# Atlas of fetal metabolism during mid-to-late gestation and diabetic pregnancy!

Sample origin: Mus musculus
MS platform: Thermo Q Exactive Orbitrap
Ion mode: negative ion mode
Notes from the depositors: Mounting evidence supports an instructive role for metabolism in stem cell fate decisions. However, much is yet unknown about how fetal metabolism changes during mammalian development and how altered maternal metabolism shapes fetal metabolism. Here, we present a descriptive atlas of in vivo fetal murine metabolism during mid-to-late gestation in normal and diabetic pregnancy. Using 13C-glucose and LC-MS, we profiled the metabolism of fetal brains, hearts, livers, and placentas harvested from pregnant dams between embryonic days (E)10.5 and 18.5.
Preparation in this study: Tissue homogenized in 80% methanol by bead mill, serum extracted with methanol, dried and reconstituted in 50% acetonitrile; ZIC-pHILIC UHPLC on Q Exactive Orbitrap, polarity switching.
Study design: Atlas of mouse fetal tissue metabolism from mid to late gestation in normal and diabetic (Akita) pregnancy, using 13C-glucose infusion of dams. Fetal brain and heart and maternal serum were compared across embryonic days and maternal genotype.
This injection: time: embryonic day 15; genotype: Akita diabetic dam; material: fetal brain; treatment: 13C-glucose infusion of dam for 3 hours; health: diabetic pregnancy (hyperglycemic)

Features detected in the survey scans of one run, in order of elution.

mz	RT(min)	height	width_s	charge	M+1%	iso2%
189.0745	2.18	2.8e4	70	-	-	-
182.9810	2.18	2.6e4	19	-	-	-
194.0472	2.18	2.0e4	42	-	-	-
192.1009	2.18	1.8e4	48	-	-	-
149.0256	2.24	6.3e4	35	-	-	-
118.0489	2.24	5.5e4	73	-	-	-
166.0283	2.24	3.1e4	60	-	-	-
206.0203	2.24	2.8e4	19	-	-	-
206.1375	2.24	2.6e4	32	-	-	-
164.0331	2.24	2.1e4	45	-	-	-
153.0649	2.24	1.9e4	45	-	-	-
121.0135	2.29	1.5e5	16	-	-	-
275.1015	2.29	3.6e4	42	-	-	-
188.0329	2.29	2.0e4	48	-	-	-
466.1840	2.29	1.8e4	19	-	-	-
142.0852	2.29	1.4e4	102	-	-	-
296.0800	2.34	1.4e5	32	-	-	-
232.1170	2.34	1.3e5	48	-	-	-
77.0376	2.34	3.9e4	35	-	-	-
182.9730	2.34	2.9e4	105	-	-	-
116.0697	2.34	2.6e4	112	-	-	-
116.9264	2.39	1.1e5	16	-	-	-
121.0311	2.39	7.0e4	38	-	-	-
120.9916	2.39	5.0e4	41	-	-	-
121.0360	2.39	4.6e4	22	-	-	-
194.9038	2.39	3.8e4	38	-	-	-
127.0493	2.39	3.1e4	41	-	-	-
380.0617	2.39	1.4e4	19	-	-	-
121.0116	2.44	1.8e5	16	-	-	-
188.9842	2.44	8.9e4	16	-	-	-
277.0576	2.44	7.9e4	26	-	-	-
182.9535	2.44	6.3e4	38	-	-	-
184.9658	2.44	5.4e4	32	-	-	-
121.0451	2.44	4.5e4	41	-	-	-
93.0327	2.44	3.5e4	120	-	-	-
146.0260	2.44	3.3e4	39	-	-	-
121.0084	2.44	3.0e4	16	-	-	-
208.0628	2.44	2.8e4	38	-	-	-
102.0177	2.44	2.8e4	118	-	-	-
279.0548	2.44	2.4e4	29	-	-	-
183.0640	2.44	1.8e4	29	-	-	-
121.0229	2.50	1.4e5	38	-	-	-
237.0894	2.50	1.1e5	67	-	-	-
123.9000	2.50	9.0e4	29	-	-	-
304.0763	2.50	8.6e4	32	-	-	-
411.1854	2.50	7.2e4	32	-	-	-
132.8657	2.50	5.3e4	26	-	-	-
132.9272	2.50	4.6e4	29	-	-	-
99.0068	2.50	3.4e4	61	-	-	-
134.8629	2.50	2.7e4	19	-	-	-
166.0447	2.50	2.6e4	41	-	-	-
154.9964	2.50	2.3e4	19	-	-	-
107.9322	2.50	2.2e4	29	-	-	-
285.0708	2.50	1.9e4	23	-	-	-
444.1954	2.50	1.5e4	19	-	-	-
121.0384	2.56	1.8e5	29	1	7	-
121.0140	2.56	1.3e5	16	-	-	-
130.9291	2.56	1.1e5	29	-	-	-
114.9343	2.56	7.1e4	29	-	-	-
257.0758	2.56	4.0e4	29	-	-	-
116.9324	2.56	3.7e4	26	-	-	-
125.8980	2.56	3.6e4	23	-	-	-
479.2108	2.56	2.4e4	26	-	-	-
224.0905	2.56	1.0e4	22	-	-	-
177.0900	2.56	1.0e4	19	-	-	-
121.0620	2.61	4.8e4	23	-	-	-
183.0278	2.61	2.6e4	19	-	-	-
436.0996	2.61	1.8e4	19	-	-	-
418.1258	2.61	1.5e4	26	-	-	-
127.8952	2.61	1.2e4	13	-	-	-
283.0806	2.61	1.0e4	38	-	-	-
242.9807	2.66	2.5e4	35	-	-	-
197.0208	2.66	2.4e4	26	-	-	-
184.9296	2.66	2.0e4	32	-	-	-
151.0492	2.71	1.7e5	26	-	-	-
121.0413	2.71	1.4e5	41	-	-	-
105.9340	2.71	7.0e4	35	-	-	-
210.0057	2.71	2.4e4	35	-	-	-
421.1653	2.71	2.1e4	83	-	-	-
126.0540	2.71	2.1e4	102	-	-	-
232.9227	2.71	2.0e4	57	-	-	-
161.0799	2.71	1.9e4	45	-	-	-
147.0641	2.77	3.0e4	41	-	-	-
145.0234	2.77	2.6e4	32	-	-	-
188.0003	2.77	2.5e4	16	-	-	-
199.0161	2.77	2.4e4	22	-	-	-
138.9394	2.77	2.0e4	86	-	-	-
266.0085	2.77	1.9e4	70	-	-	-
277.1174	2.77	1.9e4	54	-	-	-
206.9477	2.77	1.7e4	61	-	-	-
158.1165	2.77	1.5e4	48	-	-	-
144.0103	2.77	1.4e4	35	-	-	-
255.0458	2.77	1.3e4	22	-	-	-
206.0446	2.82	1.7e5	112	-	-	-
177.0206	2.82	1.6e5	32	1	10	-
172.9558	2.82	1.6e5	67	-	-	-
250.0347	2.82	1.4e5	89	-	-	-
182.9540	2.82	6.4e4	54	-	-	-
377.1393	2.82	5.3e4	92	-	-	-
217.1172	2.82	4.9e4	48	-	-	-
151.0049	2.82	4.6e4	32	-	-	-
290.0271	2.82	4.6e4	80	-	-	-
116.9575	2.82	4.2e4	276	-	-	-
312.0088	2.82	3.5e4	77	-	-	-
355.0951	2.82	3.5e4	77	-	-	-
137.0335	2.82	3.0e4	76	-	-	-
140.9760	2.82	3.0e4	86	-	-	-
343.0608	2.82	2.5e4	57	-	-	-
138.0539	2.82	2.5e4	45	-	-	-
228.9297	2.82	2.5e4	58	-	-	-
154.9451	2.82	1.9e4	70	-	-	-
173.9555	2.82	1.8e4	64	-	-	-
156.9411	2.82	1.5e4	57	-	-	-
268.0691	2.82	1.5e4	70	-	-	-
175.0593	2.82	1.4e4	44	-	-	-
158.0259	2.82	1.4e4	22	-	-	-
316.0423	2.82	1.4e4	48	-	-	-
377.9800	2.82	1.2e4	16	-	-	-
122.9655	2.87	7.8e4	92	-	-	-
113.0336	2.87	7.7e4	32	-	-	-
184.9657	2.87	5.9e4	48	-	-	-
188.9373	2.87	5.0e4	83	-	-	-
272.0168	2.87	3.9e4	70	-	-	-
298.9112	2.87	2.7e4	115	-	-	-
192.0313	2.87	2.6e4	38	-	-	-
220.9340	2.87	2.6e4	96	-	-	-
210.0423	2.87	2.1e4	25	-	-	-
230.1375	2.87	1.9e4	48	-	-	-
125.8982	2.87	1.6e4	32	-	-	-
136.0132	2.87	1.6e4	13	-	-	-
229.1426	2.87	1.3e4	25	-	-	-
168.0644	2.87	1.2e4	22	-	-	-
140.9635	2.87	1.2e4	48	-	-	-
217.0018	2.93	4.3e4	38	-	-	-
162.0209	2.93	2.6e4	41	-	-	-
204.9112	2.93	2.3e4	73	-	-	-
187.1065	2.93	2.3e4	80	-	-	-
284.0867	2.93	1.9e4	35	-	-	-
160.0957	2.93	1.8e4	54	-	-	-
88.0021	2.93	1.6e4	83	-	-	-
218.9989	2.93	1.3e4	35	-	-	-
156.0103	2.93	1.2e4	51	-	-	-
168.9974	2.93	1.1e4	19	-	-	-
133.9896	2.98	1.5e5	25	-	-	-
290.0609	2.98	6.9e4	29	-	-	-
158.0438	2.98	3.9e4	48	-	-	-
397.1699	2.98	3.7e4	22	-	-	-
263.0421	2.98	3.1e4	29	-	-	-
197.9612	2.98	3.0e4	25	-	-	-
215.0452	2.98	3.0e4	143	-	-	-
166.9552	2.98	2.8e4	162	-	-	-
215.1017	2.98	2.4e4	54	-	-	-
152.0443	2.98	2.1e4	32	-	-	-
186.1480	2.98	1.9e4	44	-	-	-
167.0441	2.98	1.8e4	38	-	-	-
100.0206	2.98	1.6e4	76	-	-	-
100.0385	2.98	1.6e4	73	-	-	-
224.0657	2.98	1.5e4	35	-	-	-
164.9842	2.98	1.5e4	16	-	-	-
160.9473	2.98	1.4e4	80	-	-	-
119.0694	2.98	1.3e4	25	-	-	-
311.0473	2.98	1.3e4	25	-	-	-
325.1049	2.98	1.1e4	29	-	-	-
134.9710	2.98	1.1e4	29	-	-	-
288.0557	2.98	1.0e4	32	-	-	-
227.0652	3.03	2.0e5	32	1	11	-
243.1330	3.03	5.4e4	102	-	-	-
388.1333	3.03	3.1e4	25	-	-	-
136.9971	3.03	2.9e4	16	-	-	-
182.9291	3.03	2.9e4	70	-	-	-
249.0474	3.03	2.6e4	32	-	-	-
438.1516	3.03	1.7e4	29	-	-	-
157.0596	3.03	1.7e4	96	-	-	-
105.0424	3.03	1.6e4	61	-	-	-
203.0000	3.03	1.5e4	19	-	-	-
103.0412	3.03	1.4e4	22	-	-	-
470.0051	3.03	1.3e4	70	-	-	-
265.0391	3.03	1.2e4	13	-	-	-
74.0229	3.03	9.9e3	32	-	-	-
238.0855	3.03	9.6e3	19	-	-	-
252.0856	3.09	6.5e4	44	-	-	-
182.9554	3.09	5.2e4	13	-	-	-
223.0737	3.09	4.7e4	44	-	-	-
184.9666	3.09	4.6e4	35	-	-	-
255.0869	3.09	4.1e4	48	-	-	-
460.1901	3.09	3.2e4	22	-	-	-
310.1134	3.09	2.6e4	41	-	-	-
222.0751	3.09	2.6e4	48	-	-	-
201.0857	3.09	1.5e4	48	-	-	-
103.0417	3.09	1.4e4	22	-	-	-
226.0464	3.09	1.2e4	22	-	-	-
182.9827	3.09	1.2e4	25	-	-	-
218.1383	3.14	7.2e4	22	-	-	-
281.0872	3.14	3.0e4	41	-	-	-
111.0066	3.14	3.0e4	54	-	-	-
136.9893	3.14	1.8e4	102	-	-	-
429.1254	3.14	1.4e4	25	-	-	-
465.1952	3.14	1.4e4	19	-	-	-
200.0012	3.14	1.2e4	83	-	-	-
262.0652	3.19	8.2e4	41	1	12	-
149.0447	3.19	3.7e4	32	-	-	-
162.0661	3.19	2.6e4	41	-	-	-
182.0438	3.19	2.1e4	38	-	-	-
77.0127	3.19	1.3e4	86	-	-	-
234.1560	3.19	1.1e4	13	-	-	-
182.9336	3.24	7.6e4	10	-	-	-
198.9521	3.24	6.2e4	194	-	-	-
451.1697	3.24	6.1e4	44	-	-	-
379.1693	3.24	5.5e4	35	1	28	-
256.0571	3.24	3.2e4	41	-	-	-
218.1155	3.24	3.2e4	44	-	-	-
218.0821	3.24	2.5e4	38	-	-	-
179.0329	3.24	2.5e4	38	-	-	-
166.0595	3.24	2.4e4	105	-	-	-
218.1250	3.24	2.2e4	32	-	-	-
136.0054	3.24	2.2e4	35	-	-	-
218.1461	3.24	2.0e4	45	-	-	-
244.0977	3.24	1.9e4	51	-	-	-
171.0754	3.24	1.7e4	121	-	-	-
236.1715	3.24	1.6e4	96	-	-	-
278.0392	3.24	1.6e4	35	-	-	-
261.0418	3.24	1.5e4	41	-	-	-
473.1513	3.24	1.5e4	32	-	-	-
334.0243	3.24	1.2e4	19	-	-	-
195.0311	3.24	1.2e4	25	-	-	-
129.9982	3.24	1.1e4	83	-	-	-
361.1478	3.24	1.1e4	32	-	-	-
136.0383	3.24	1.0e4	19	-	-	-
163.0161	3.30	1.3e5	32	-	-	-
132.0104	3.30	1.1e5	38	-	-	-
163.0694	3.30	8.8e4	41	-	-	-
215.0653	3.30	6.8e4	51	-	-	-
146.0800	3.30	5.8e4	48	-	-	-
254.0781	3.30	4.5e4	41	-	-	-
309.1103	3.30	4.4e4	54	-	-	-
208.0265	3.30	3.3e4	35	-	-	-
182.9788	3.30	3.0e4	28	-	-	-
151.0103	3.30	2.7e4	22	-	-	-
481.1742	3.30	1.8e4	28	-	-	-
256.0752	3.30	1.8e4	32	-	-	-
392.1169	3.30	1.7e4	22	-	-	-
314.1334	3.30	1.6e4	54	-	-	-
237.0532	3.30	1.5e4	25	-	-	-
336.8960	3.30	1.3e4	67	-	-	-
670.2787	3.30	1.2e4	16	-	-	-
640.2737	3.30	1.2e4	19	-	-	-
200.1715	3.30	9.9e3	35	-	-	-
281.0969	3.35	2.0e5	48	1	10	-
212.0002	3.35	1.9e5	19	-	-	-
429.1877	3.35	1.4e5	44	1	19	-
392.0657	3.35	1.4e5	35	1	15	-
322.0745	3.35	1.1e5	48	1	12	-
115.0016	3.35	9.6e4	114	-	-	-
400.0511	3.35	6.5e4	48	1	18	-
188.0543	3.35	6.4e4	86	-	-	-
459.1926	3.35	6.3e4	35	-	-	-
90.0169	3.35	4.9e4	38	-	-	-
456.2317	3.35	4.5e4	38	-	-	-
219.0992	3.35	3.4e4	48	-	-	-
445.1964	3.35	3.4e4	38	-	-	-
276.9296	3.35	3.2e4	86	-	-	-
182.9449	3.35	3.1e4	143	-	-	-
218.0870	3.35	3.0e4	22	-	-	-
218.0777	3.35	2.9e4	22	-	-	-
218.1187	3.35	2.4e4	32	-	-	-
407.1435	3.35	2.1e4	38	-	-	-
111.0307	3.35	2.1e4	22	-	-	-
346.0465	3.35	2.1e4	35	-	-	-
344.1437	3.35	2.0e4	57	-	-	-
322.1052	3.35	1.5e4	19	-	-	-
71.0481	3.35	1.5e4	28	-	-	-
218.1283	3.35	1.5e4	28	-	-	-
410.0389	3.35	1.5e4	80	-	-	-
221.1800	3.35	1.2e4	57	-	-	-
225.0857	3.35	1.2e4	58	-	-	-
172.1402	3.35	1.2e4	32	-	-	-
139.9734	3.35	1.1e4	19	-	-	-
303.0788	3.35	1.0e4	19	-	-	-
218.0668	3.40	7.7e4	51	-	-	-
218.0926	3.40	7.4e4	44	-	-	-
241.0868	3.40	3.5e4	44	-	-	-
321.0781	3.40	3.1e4	44	-	-	-
86.0229	3.40	1.9e4	109	-	-	-
218.0579	3.40	1.9e4	41	-	-	-
399.0550	3.40	1.9e4	38	-	-	-
260.1272	3.40	1.5e4	106	-	-	-
422.0332	3.40	1.5e4	32	-	-	-
363.1383	3.40	1.4e4	22	-	-	-
236.0027	3.40	1.4e4	64	-	-	-
180.0646	3.40	1.0e4	32	-	-	-
218.0904	3.46	8.4e4	51	-	-	-
182.9539	3.46	7.4e4	95	-	-	-
221.0280	3.46	2.6e4	32	-	-	-
165.0538	3.46	2.4e4	35	-	-	-
266.0874	3.46	2.0e4	38	-	-	-
382.1258	3.46	1.5e4	22	-	-	-
344.0564	3.46	1.3e4	22	-	-	-
144.0280	3.51	6.8e4	48	-	-	-
409.1798	3.51	6.0e4	32	-	-	-
256.0918	3.51	5.1e4	39	-	-	-
180.0393	3.51	4.7e4	42	-	-	-
243.0788	3.51	3.0e4	48	-	-	-
183.0281	3.51	2.6e4	64	-	-	-
218.1873	3.51	1.8e4	19	-	-	-
184.9354	3.51	1.5e4	54	-	-	-
88.0385	3.56	9.3e4	58	-	-	-
180.0315	3.56	8.0e4	51	-	-	-
218.1343	3.56	6.2e4	19	-	-	-
178.9918	3.56	1.5e4	19	-	-	-
107.0482	3.56	1.2e4	32	-	-	-
251.1634	3.56	1.2e4	64	-	-	-
328.1531	3.56	1.0e4	19	-	-	-
164.0002	3.61	2.0e5	32	-	-	-
408.1116	3.61	1.3e5	22	1	17	-
166.0383	3.61	8.0e4	26	-	-	-
210.9840	3.61	6.9e4	35	-	-	-
400.0887	3.61	6.6e4	51	-	-	-
193.0800	3.61	5.5e4	48	-	-	-
218.0641	3.61	5.0e4	41	-	-	-
110.9737	3.61	4.4e4	19	-	-	-
236.0542	3.61	4.4e4	16	-	-	-
430.0931	3.61	4.2e4	22	-	-	-
407.1073	3.61	3.8e4	19	-	-	-
105.0537	3.61	3.1e4	121	-	-	-
328.1045	3.61	2.5e4	32	-	-	-
370.9522	3.61	2.5e4	29	-	-	-
184.9503	3.61	2.5e4	112	-	-	-
422.0706	3.61	1.8e4	32	-	-	-
138.9991	3.61	1.3e4	19	-	-	-
182.9333	3.67	7.3e4	35	-	-	-
165.9915	3.67	6.4e4	48	-	-	-
166.0246	3.67	3.8e4	22	-	-	-
166.0449	3.67	3.7e4	35	-	-	-
184.9851	3.67	3.0e4	57	-	-	-
378.0082	3.67	2.8e4	32	-	-	-
182.9390	3.67	2.6e4	19	-	-	-
174.0538	3.67	2.4e4	26	-	-	-
212.0521	3.67	2.2e4	29	-	-	-
250.9764	3.67	2.0e4	26	-	-	-
443.9533	3.67	1.7e4	13	-	-	-
416.0973	3.67	1.6e4	13	-	-	-
130.0645	3.67	1.3e4	16	-	-	-
109.0387	3.67	1.1e4	45	-	-	-
187.9977	3.72	1.4e5	32	-	-	-
377.1029	3.72	1.1e5	38	1	10	-
216.0856	3.72	9.5e4	45	-	-	-
142.0488	3.72	8.6e4	64	-	-	-
144.0645	3.72	6.1e4	54	-	-	-
355.0226	3.72	5.0e4	23	-	-	-
167.0153	3.72	4.9e4	41	-	-	-
72.9913	3.72	3.9e4	23	-	-	-
100.0021	3.72	3.8e4	26	-	-	-
306.0242	3.72	3.6e4	23	-	-	-
355.0589	3.72	2.5e4	35	-	-	-
182.9953	3.72	2.4e4	23	-	-	-
489.0988	3.72	2.3e4	19	-	-	-
167.0133	3.72	1.8e4	26	-	-	-
333.0407	3.72	1.8e4	16	-	-	-
589.0941	3.72	1.4e4	13	-	-	-
94.9687	3.72	1.4e4	61	-	-	-
326.1220	3.78	7.7e4	48	-	-	-
166.0101	3.78	5.5e4	26	-	-	-
105.0448	3.78	5.0e4	32	-	-	-
227.9902	3.78	3.3e4	32	-	-	-
166.0463	3.78	3.0e4	29	-	-	-
301.0701	3.78	2.3e4	16	-	-	-
166.0012	3.78	1.9e4	19	-	-	-
190.0159	3.78	1.9e4	35	-	-	-
461.9642	3.78	1.6e4	13	-	-	-
417.9571	3.78	1.5e4	13	-	-	-
339.9803	3.83	9.4e4	32	-	-	-
166.0231	3.83	5.4e4	26	-	-	-
202.0701	3.83	3.4e4	54	-	-	-
400.1582	3.83	2.2e4	16	-	-	-
386.0373	3.83	2.0e4	16	-	-	-
203.0303	3.83	1.9e4	35	-	-	-
357.0943	3.83	1.8e4	26	-	-	-
165.9865	3.83	1.7e4	26	-	-	-
132.0556	3.83	1.6e4	35	-	-	-
369.1305	3.83	1.3e4	13	-	-	-
79.9551	3.88	9.5e4	35	-	-	-
166.0398	3.88	6.7e4	25	-	-	-
150.0209	3.88	5.7e4	35	-	-	-
122.0227	3.88	2.1e4	161	-	-	-
340.0317	3.88	1.8e4	20	-	-	-
301.1382	3.88	1.7e4	13	-	-	-
264.1585	3.88	1.3e4	77	-	-	-
124.0052	3.88	1.3e4	13	-	-	-
292.1380	3.94	2.0e5	41	1	22	-
411.1057	3.94	6.1e4	51	-	-	-
82.9521	3.94	4.1e4	22	-	-	-
316.1185	3.94	3.8e4	16	-	-	-
298.1579	3.94	3.0e4	38	-	-	-
163.0379	3.94	2.7e4	29	-	-	-
462.1693	3.99	1.5e5	25	1	22	-
88.9551	3.99	1.0e5	29	-	-	-
147.0430	3.99	9.1e4	22	-	-	-
258.0769	3.99	5.1e4	22	-	-	-
279.0659	3.99	3.4e4	13	-	-	-
327.0825	3.99	2.5e4	48	-	-	-
